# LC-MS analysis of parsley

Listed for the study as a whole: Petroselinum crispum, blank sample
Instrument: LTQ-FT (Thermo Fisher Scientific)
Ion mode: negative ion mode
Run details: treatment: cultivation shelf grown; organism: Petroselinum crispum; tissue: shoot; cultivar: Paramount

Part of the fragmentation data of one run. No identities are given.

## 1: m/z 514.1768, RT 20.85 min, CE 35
468.2999:100.0%
395.2604:90.1%
340.2462:72.9%
179.0941:67.6%
440.2866:62.2%
416.2484:37.4%
172.9392:32.8%
341.1979:32.3%

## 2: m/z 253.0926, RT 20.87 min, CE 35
207.0365:100.0%
167.0031:6.2%
225.0782:5.3%
181.1204:3.5%
209.1788:3.2%
118.9801:2.7%
192.9141:2.2%
208.0548:1.5%
178.8932:1.2%
235.2452:1.0%

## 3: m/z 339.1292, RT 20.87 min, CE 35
207.1020:100.0%
161.0052:7.5%
233.0993:2.5%
112.9072:1.7%
293.1733:1.6%
125.0044:1.2%

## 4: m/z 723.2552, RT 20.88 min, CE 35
383.2545:100.0%
703.4547:45.3%
384.2545:36.4%
687.8156:19.1%
532.5715:17.9%
704.3375:17.8%
679.8957:9.6%
619.4739:9.0%
673.0381:7.9%
677.9600:5.5%

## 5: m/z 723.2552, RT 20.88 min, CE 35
383.1876:100.0%
385.1760:4.3%
705.4605:3.1%
635.2373:2.6%
384.2888:2.2%
621.1733:1.4%

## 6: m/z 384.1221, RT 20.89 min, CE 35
366.3618:100.0%
324.2514:55.5%
208.1126:43.1%
112.9238:42.5%
206.9424:39.6%
365.4306:23.9%
322.1853:22.2%
323.0908:20.3%
176.0455:16.8%
157.0266:14.2%

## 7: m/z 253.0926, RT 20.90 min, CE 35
207.1527:100.0%
143.1450:2.6%
235.2634:1.9%

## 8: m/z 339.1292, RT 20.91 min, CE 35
207.1105:100.0%
161.0011:7.9%
293.1539:1.7%
233.1121:1.6%
100.9100:1.4%
125.0285:1.3%

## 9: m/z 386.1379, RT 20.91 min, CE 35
340.2304:100.0%
339.3647:16.1%

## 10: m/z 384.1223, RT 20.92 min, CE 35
366.2778:100.0%
207.1007:52.9%
208.1693:44.6%
324.1357:25.8%
112.9186:25.3%
323.1065:24.0%
156.9860:21.2%
174.9262:15.6%
322.3503:15.1%
175.8659:13.0%

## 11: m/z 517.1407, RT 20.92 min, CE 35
473.2948:100.0%
497.3190:99.5%
424.7511:68.8%
499.2285:67.1%
311.0212:45.7%
306.2915:27.0%
470.7993:20.8%
500.2055:15.7%
396.4104:10.3%

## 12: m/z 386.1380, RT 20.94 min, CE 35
340.2447:100.0%
339.1936:10.0%

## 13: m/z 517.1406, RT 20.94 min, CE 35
473.3970:100.0%
498.9862:33.7%
290.0356:15.1%
455.3889:12.1%
471.0555:10.8%
497.2901:8.3%
167.0175:4.2%

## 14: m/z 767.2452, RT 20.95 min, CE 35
383.1850:100.0%
747.3979:33.2%
303.0449:4.5%
721.4399:2.0%
485.3562:1.8%
435.3422:1.6%
602.1815:1.6%
380.3013:1.5%

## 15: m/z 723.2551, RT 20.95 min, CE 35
383.1882:100.0%
384.2463:20.8%
707.3144:1.5%
385.3226:1.5%
365.2164:1.4%
635.2159:1.2%
706.4377:1.0%

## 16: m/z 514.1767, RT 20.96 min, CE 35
427.3954:100.0%
470.1500:56.5%
320.1693:44.2%
346.4106:43.9%
478.5384:17.8%

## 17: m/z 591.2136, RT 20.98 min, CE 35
571.3824:100.0%
383.1625:58.0%
544.9732:27.0%
514.2933:13.7%
421.1349:13.6%
251.1902:11.8%
573.0677:10.7%
323.2142:6.7%
501.4349:3.8%
477.1230:3.3%

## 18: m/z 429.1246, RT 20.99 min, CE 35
383.2251:100.0%
339.2467:82.8%
341.0964:11.5%
385.2661:5.6%
411.3818:5.0%
340.1309:4.4%
350.0221:1.9%
267.3348:1.7%
343.3217:1.7%
248.8128:1.3%

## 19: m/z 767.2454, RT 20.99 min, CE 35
383.1981:100.0%
747.5475:34.2%
511.4266:5.1%
748.8248:5.1%
631.3205:4.5%
725.1125:3.5%
563.3834:2.9%
483.0600:1.3%
497.0945:1.2%
543.1187:1.1%

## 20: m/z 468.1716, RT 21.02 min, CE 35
384.2510:100.0%
383.2575:28.1%
422.0664:23.7%
320.0785:22.2%
362.0566:20.7%
339.2921:16.1%
217.1407:9.1%
318.2510:5.8%
423.2640:5.4%
321.1418:5.2%

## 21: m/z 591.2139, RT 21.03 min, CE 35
571.3892:100.0%
383.0342:28.9%
250.9540:8.6%
573.0251:3.9%
220.8902:2.5%
530.9766:2.3%
504.8408:2.0%
446.1012:1.8%
328.8825:1.7%
457.2065:1.5%

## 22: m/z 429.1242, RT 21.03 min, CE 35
383.1754:100.0%
339.2180:57.0%
341.2971:2.4%
344.9550:1.9%
133.0430:1.9%
237.1079:1.8%
411.2343:1.7%
181.0603:1.6%
203.0867:1.6%
143.1124:1.5%

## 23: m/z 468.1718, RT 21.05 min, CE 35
384.2608:100.0%
339.2581:86.9%
320.0262:41.2%
422.0768:35.4%
362.1453:32.8%
383.2491:20.8%
321.1136:19.2%
249.0987:16.9%
420.1763:14.1%
278.0356:13.8%

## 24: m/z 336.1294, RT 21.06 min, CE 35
318.0590:100.0%
277.2263:79.4%
291.8031:79.0%
246.1888:50.3%
263.9839:47.9%
219.2280:38.8%
209.9270:22.3%
290.2342:20.5%
127.9926:14.9%
322.2912:10.2%

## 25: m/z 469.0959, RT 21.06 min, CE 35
423.0501:100.0%
339.2188:72.7%
383.1946:66.3%
385.2422:61.0%
260.9196:13.9%
319.9563:13.8%
321.1674:9.5%
425.0656:9.0%
340.3053:7.6%
334.2105:6.6%

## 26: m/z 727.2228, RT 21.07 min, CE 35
387.0381:100.0%
383.2189:20.1%
384.2679:12.3%
385.0887:3.3%
224.8832:2.8%

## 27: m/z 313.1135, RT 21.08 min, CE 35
267.2114:100.0%
268.1667:3.7%
223.0217:2.4%
254.1644:1.8%
294.9075:1.6%
167.0142:1.4%
146.9890:1.4%
251.3167:1.4%
165.0043:1.3%
292.1925:1.0%

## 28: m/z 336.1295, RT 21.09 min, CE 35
127.9515:100.0%
318.1304:57.5%
216.1198:19.9%
238.0463:16.8%
124.9137:16.6%
192.1367:11.6%
250.2124:11.6%
246.2201:10.8%
300.2094:5.2%
115.0396:4.9%

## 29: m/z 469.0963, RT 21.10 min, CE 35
339.1678:100.0%
385.2528:57.4%
383.2066:43.9%
423.2314:31.3%
422.3812:28.2%
384.4520:27.0%
278.1464:19.0%
340.1846:17.8%
362.1590:13.5%
321.0814:11.5%

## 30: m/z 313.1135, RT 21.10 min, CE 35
267.0504:100.0%
298.3564:18.0%
295.1469:14.8%
223.0619:6.1%
195.1701:5.0%
161.1429:2.8%
228.2152:2.5%
226.9414:2.4%
211.0440:2.0%
228.9244:1.6%
